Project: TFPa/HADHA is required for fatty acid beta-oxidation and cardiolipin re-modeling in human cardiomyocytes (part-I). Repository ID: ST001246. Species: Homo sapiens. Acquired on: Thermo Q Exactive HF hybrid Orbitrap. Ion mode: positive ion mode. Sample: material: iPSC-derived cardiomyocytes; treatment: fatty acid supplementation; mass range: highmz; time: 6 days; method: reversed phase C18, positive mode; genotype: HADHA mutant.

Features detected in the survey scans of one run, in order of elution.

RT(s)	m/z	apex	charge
199	1297.6278	5.6e5	1
200	1344.5794	1.1e8	2
200	1769.7290	1.8e7	1
200	1856.8284	9.4e6	1
200	1822.7968	2.0e6	1
200	1823.2985	1.9e6	1
200	1379.6090	1.3e6	2
200	1780.2419	1.2e6	-
200	1387.8157	4.5e5	1
201	1786.7628	1.0e8	2
201	1347.5497	2.0e7	2
201	1814.7801	7.9e6	1
201	1358.5859	6.0e6	2
201	1800.7666	4.4e6	2
201	1870.8439	2.2e6	1
201	1361.0762	1.5e6	2
201	1386.6173	1.3e6	2
201	1815.2838	1.2e6	1
201	1828.7972	1.0e6	2
201	1336.0621	7.4e5	2
201	1372.6011	7.3e5	2
201	1842.8188	5.9e5	1
201	1782.2354	5.4e5	1
201	1813.7645	5.1e5	-
201	1782.7321	4.7e5	-
201	1349.5303	5.4e6	2
251	1761.7239	1.7e7	1
251	1811.8297	8.6e5	-
251	1754.7667	4.5e7	1
251	1737.7403	2.6e7	1
252	1759.7178	2.5e7	1
252	1782.7935	1.3e7	1
252	1824.8418	7.9e6	1
252	1838.8576	2.7e6	1
252	1810.8270	7.5e5	-
252	1812.8322	5.3e5	-
252	1775.6915	4.4e5	1
252	1347.7356	1.2e7	1
252	1641.8979	7.4e5	1
252	1663.8768	5.7e5	1
252	1781.7757	5.3e5	-
252	1796.7993	5.1e5	1
253	1337.7322	2.8e6	1
256	1265.7366	4.7e5	1
257	1740.0441	6.3e5	1
257	1762.0254	4.6e5	1
260	1814.0554	7.9e5	1
260	1836.0385	4.9e5	1
260	1795.0849	4.6e5	-
261	1792.0738	1.9e6	1
261	1770.0922	1.3e6	1
261	1227.7585	2.6e6	1
262	1249.7405	1.1e7	1
268	1560.1033	8.2e5	1
268	1582.0873	5.0e5	1
268	1586.1206	4.6e5	1
274	1203.7369	8.5e5	1
275	1572.0731	5.4e5	1
275	1522.0786	1.2e6	1
276	1500.0967	3.3e6	1
276	1485.1371	2.7e6	-
276	1478.1145	2.4e6	1
276	1487.1451	6.6e5	-
276	1475.0991	6.1e5	2
276	1505.0824	4.5e5	1
276	1827.3880	6.4e5	1
276	1464.6106	6.4e5	2
276	1826.8849	5.9e5	1
276	1816.3960	4.2e5	1
276	1441.0740	4.2e5	-
278	1406.1430	1.0e8	1
278	1459.1203	2.2e7	1
278	1433.1042	1.2e7	1
278	1486.0778	1.2e6	1
278	1535.1587	6.1e5	1
278	1406.3474	6.0e5	1
278	1433.6014	5.9e5	1
278	1406.9400	5.9e5	1
278	1807.4017	5.5e5	1
278	1428.1234	1.5e7	1
278	1428.6251	4.0e6	1
278	1481.1029	2.1e6	1
278	1455.0961	1.8e6	1
278	1417.1327	1.4e6	2
278	1447.1199	8.8e5	1
278	1779.4082	8.7e5	2
278	1457.6074	6.9e5	2
278	1454.6123	6.2e5	1
278	1806.9024	6.0e5	1
278	1489.0787	5.8e5	1
278	1564.1274	5.8e5	1
278	1768.4150	4.3e5	2
279	1486.1408	1.1e6	-
279	1586.1016	5.6e5	1
279	1453.1328	5.5e5	1
279	1509.1401	1.1e6	1
279	1467.0924	6.9e5	1
279	1507.1189	5.2e5	1
281	1409.1063	1.0e6	1
281	1431.0877	4.5e5	1
282	1562.1186	5.8e5	1
282	1484.0656	5.0e5	1
282	1534.0808	4.3e5	1
282	1538.1137	6.7e5	1
282	1462.0851	4.1e6	1
282	1512.0994	3.0e6	1
282	1488.1005	2.4e6	1
282	1593.0966	1.2e6	1
282	1434.0493	9.9e5	1
282	1470.0854	8.8e5	1
282	1615.0712	7.4e5	1
282	1637.0600	5.4e5	1
283	1412.0698	1.0e7	1
283	1435.1234	7.0e5	1
283	1543.0791	4.6e5	1
285	1723.1027	1.8e6	1
285	1746.0895	8.8e5	1
285	1673.0877	2.3e6	1
285	1696.0737	7.6e5	1
286	1438.0847	1.3e6	1
286	1699.1001	5.2e5	1
287	1641.0888	8.3e5	1
287	1796.1010	2.5e6	1
287	1498.1212	5.1e5	1
288	1774.1209	2.0e7	1
288	1619.1084	5.7e6	1
288	1791.1461	2.8e6	1
288	1750.1200	2.7e6	1
289	1649.0824	1.3e6	1
289	1800.1282	7.9e5	1
289	1548.1336	4.2e5	1
290	1669.1244	1.6e7	1
290	1691.1039	1.7e6	1
290	1574.1504	8.5e5	1
291	1564.1311	1.9e8	1
291	1514.1147	8.4e7	1
291	1487.1537	3.0e6	1
291	1586.1107	2.6e6	1
291	1645.1247	2.3e6	-
291	1695.1378	2.1e6	1
291	1564.3645	1.7e6	1
291	1609.0643	1.5e6	1
291	1544.0839	9.7e5	-
291	1496.0735	8.6e5	1
291	1514.3366	7.9e5	1
291	1565.4378	6.0e5	-
291	1635.0819	5.4e5	1
291	1575.6186	5.0e5	1
291	1515.2891	9.8e5	-
292	1504.0724	7.1e6	1
292	1526.0425	5.7e5	1
292	1590.1453	4.1e7	1
292	1454.0564	2.4e6	1
292	1536.0961	1.8e6	1
292	1545.0820	1.3e6	-
292	1612.1236	1.1e6	1
292	1553.0650	9.0e5	1
292	1437.1311	6.3e5	1
293	1464.0985	1.8e7	1
293	1530.0861	4.7e6	1
293	1562.1096	1.8e6	1
293	1595.0945	1.6e6	-
293	1570.0995	1.5e6	-
293	1471.0357	5.8e5	1
293	1486.0811	5.7e5	-
293	1552.0597	5.0e5	-
293	1540.1304	6.0e7	1
293	1521.0810	7.7e5	-
293	1503.0522	6.1e5	-
293	1540.3550	5.4e5	-
294	1490.1154	4.8e7	1
294	1616.1615	3.5e7	1
294	1557.1092	6.6e6	1
294	1480.0723	4.3e6	1
294	1622.1244	1.7e6	-
294	1522.0905	1.2e6	1
294	1567.3322	1.2e6	-
294	1561.0576	1.1e6	-
294	1512.0924	1.0e6	1
294	1579.0838	1.0e6	1
294	1639.1481	6.9e5	1
294	1600.1041	5.6e5	-
294	1651.0972	5.6e5	-
294	1578.0862	4.9e5	-
294	1626.0868	4.8e5	1
294	1601.0748	4.4e5	1
294	1566.1462	1.0e8	1
294	1556.1034	3.9e6	-
294	1571.0998	3.0e6	1
294	1548.1068	2.7e6	1
294	1646.1321	2.3e6	1
294	1588.1280	2.3e6	1
294	1546.0955	1.8e6	-
294	1497.0479	1.1e6	1
294	1567.3863	7.8e5	-
294	1586.0729	7.0e5	1
294	1676.1080	5.0e5	1
294	1496.0459	4.2e5	-
295	1525.1684	4.7e5	1
295	1528.0681	4.2e5	-
296	1506.0902	1.1e7	1
296	1596.1180	5.1e6	1
296	1642.1792	1.1e6	1
296	1515.9020	1.1e6	1
296	1552.6334	7.2e5	1
296	1516.1319	2.1e8	1
296	1538.1133	6.9e6	1
296	1255.7882	4.6e6	1
296	1594.1729	4.5e6	-
296	1475.1515	2.8e6	1
296	1547.1034	1.8e6	-
296	1517.3629	1.4e6	1
296	1529.0627	1.4e6	-
296	1516.9510	1.0e6	1
296	1538.6186	9.5e5	1
296	1527.6173	9.1e5	2
296	1448.0744	7.7e5	1
296	1906.4024	6.3e5	1
296	1563.6191	6.3e5	1
296	1517.4292	4.4e5	-
298	1277.7699	1.5e6	1
298	1551.6212	5.0e5	-
298	1542.1467	6.0e7	1
298	1498.0841	4.9e6	1
298	1564.1291	4.1e6	1
298	1618.1841	2.3e6	1
298	1532.1039	2.0e6	1
298	1520.0564	1.1e6	1
298	1623.1413	8.8e5	1
298	1554.1372	7.2e5	-
298	1542.3725	5.4e5	1
298	1578.0540	5.2e5	-
298	1615.1500	4.9e5	-
298	1565.6299	4.5e5	-
300	1568.3926	5.3e5	1
300	1568.1628	6.2e7	1
300	1524.1001	1.2e7	1
300	1590.1443	4.3e6	1
300	1504.1320	2.8e6	1
300	1546.0720	2.6e6	1
300	1480.0345	1.6e6	1
300	1472.0661	7.3e5	1
300	1580.1488	5.7e5	-
300	1568.6087	5.4e5	-
300	1478.1183	4.8e5	-
302	1506.0488	1.5e6	1
303	1554.0491	3.2e6	1
303	1574.1131	2.8e6	1
303	1655.1112	2.2e6	1
303	1605.0900	6.1e5	-
303	1677.0951	5.6e5	1
304	1532.0709	1.6e7	1
304	1601.1541	6.4e5	-
305	1550.1374	2.7e7	1
305	1568.1632	1.7e7	1
305	1530.1523	2.9e6	1
305	1576.1401	2.9e6	-
305	1482.0515	2.6e6	1
305	1572.0918	2.3e6	1
305	1514.0620	2.1e6	1
305	1558.0851	2.1e6	1
306	1501.1052	1.4e6	-
306	1590.1484	5.7e5	1
306	1507.0860	4.6e5	-
307	1576.1681	6.4e6	1
307	1580.0812	1.3e6	1
307	1598.1328	1.2e6	1
307	1606.1027	7.6e5	1
307	1508.0846	7.5e5	1
307	1540.0888	7.2e5	1
307	1561.1400	4.7e5	-
307	1604.0857	4.7e5	-
307	1564.1017	4.6e5	1
307	1562.0702	7.2e5	1
308	1209.7830	6.8e5	1
308	1628.1066	1.3e6	1
308	1652.1073	5.0e5	1
308	1235.7985	4.9e5	1
309	1584.1711	2.7e6	1
309	1558.1117	2.3e6	1
309	1556.0822	2.0e6	1
309	1588.0822	8.6e5	1
309	1606.1231	6.5e5	1
309	1595.1832	4.2e6	1
309	1602.1852	3.8e6	1
309	1527.1264	2.1e6	-
309	1535.1346	1.7e6	-
309	1484.0660	1.1e6	1
309	1516.0695	9.6e5	1
309	1550.1325	8.8e5	-
309	1624.1565	6.4e5	1
310	1553.1697	3.8e6	1
310	1561.1788	2.4e6	-
311	1536.1745	3.7e6	1
311	1510.1545	1.8e6	1
311	1526.1479	1.1e6	1
312	1631.1088	5.7e5	1
312	1587.1839	5.7e5	-
312	1628.2008	5.5e5	1
313	1562.1874	2.7e6	1
313	1703.1312	1.1e6	1
313	1800.1340	1.1e6	1
313	1655.1086	1.0e6	1
313	1658.1629	5.7e5	1
313	1513.1747	4.4e5	1
313	1778.1525	3.1e6	1
313	1795.1807	4.4e5	1
314	1683.1782	5.4e5	1
314	1525.2035	8.7e6	1
314	1499.1902	3.0e6	1
314	1588.2025	2.1e6	1
314	1642.1591	9.8e5	1
314	1474.1740	6.8e5	-
314	1523.1877	6.8e5	1
314	1489.1657	6.4e5	1
314	1497.1329	6.3e5	1
314	1449.1615	5.7e5	1
314	1484.1876	4.7e5	1
314	1699.1744	4.6e5	1
315	1462.2037	1.3e7	1
315	1613.0988	8.0e6	1
315	1541.1984	6.7e6	1
315	1578.1818	4.9e6	1
315	1604.1981	2.9e6	1
315	1620.1868	2.6e6	1
315	1503.1773	7.7e5	1
315	1673.1546	7.0e5	1
315	1635.0780	6.8e5	1
315	1479.1161	4.8e5	1
316	1455.1259	2.0e7	1
316	1515.1831	1.5e7	1
316	1492.1095	9.3e5	1
316	1475.1801	8.5e5	1
316	1490.0575	4.6e5	1
316	1448.0479	4.0e7	1
316	1508.1046	2.4e7	1
316	1568.1615	1.3e7	1
316	1594.1775	9.1e6	1
316	1466.0586	1.1e6	1
316	1470.0267	1.1e6	1
316	1530.0812	8.4e5	1
316	1639.1141	8.1e5	1
316	1539.0772	6.7e5	1
316	1558.1091	5.8e5	1
316	1618.1796	4.6e5	1
317	1534.1198	1.2e7	1
317	1528.1677	2.7e6	-
317	1502.1615	5.5e5	-
317	1465.1674	8.8e6	1
317	1481.1514	2.7e6	1
318	1480.0641	1.2e6	-
318	1538.0724	7.2e5	-
318	1624.1410	4.6e5	-
318	1458.0892	4.1e7	1
318	1518.1458	3.5e7	1
318	1474.0620	2.9e7	1
318	1564.0890	3.6e6	1
318	1478.1605	2.3e6	1
318	1468.3435	1.2e6	1
318	1493.0722	1.0e6	-
318	1589.0944	7.1e5	-
318	1497.0407	5.5e5	1
319	1468.1316	1.5e8	1
319	1544.1612	2.4e7	1
319	1590.1075	5.0e6	1
319	1506.0786	2.3e6	1
319	1574.1284	2.0e6	1
319	1542.0937	4.5e5	-
319	1484.1043	8.7e7	1
319	1522.0575	6.1e5	1
319	1506.1685	5.4e5	-
319	1549.1161	5.3e5	-
320	1485.2038	1.1e6	-
320	1500.0776	5.2e7	1
320	1560.1351	8.8e6	1
320	1615.1137	2.9e6	1
320	1586.1515	2.2e6	1
320	1504.1642	1.5e6	-
320	1593.1199	1.1e6	-
320	1599.1329	8.0e5	-
320	1646.2101	4.2e5	1
321	1494.1469	1.0e8	1
321	1526.0906	3.6e6	1
321	1517.1198	7.0e5	-
321	1530.1780	1.9e6	-
321	1532.0937	1.7e6	1
321	1434.0838	6.1e5	-
322	1510.1210	8.7e7	1
322	1596.1904	2.8e6	1
322	1517.2096	8.9e5	-
322	1907.4288	6.4e5	-
322	1492.1881	5.5e5	1
322	1526.6223	4.6e5	-
322	1536.1328	8.9e6	1
322	1542.1437	4.7e6	1
322	1600.1473	3.7e6	-
322	1625.1566	1.5e6	1
322	1603.1606	7.4e5	-
322	1895.4283	6.8e5	-
323	1460.1050	5.4e6	1
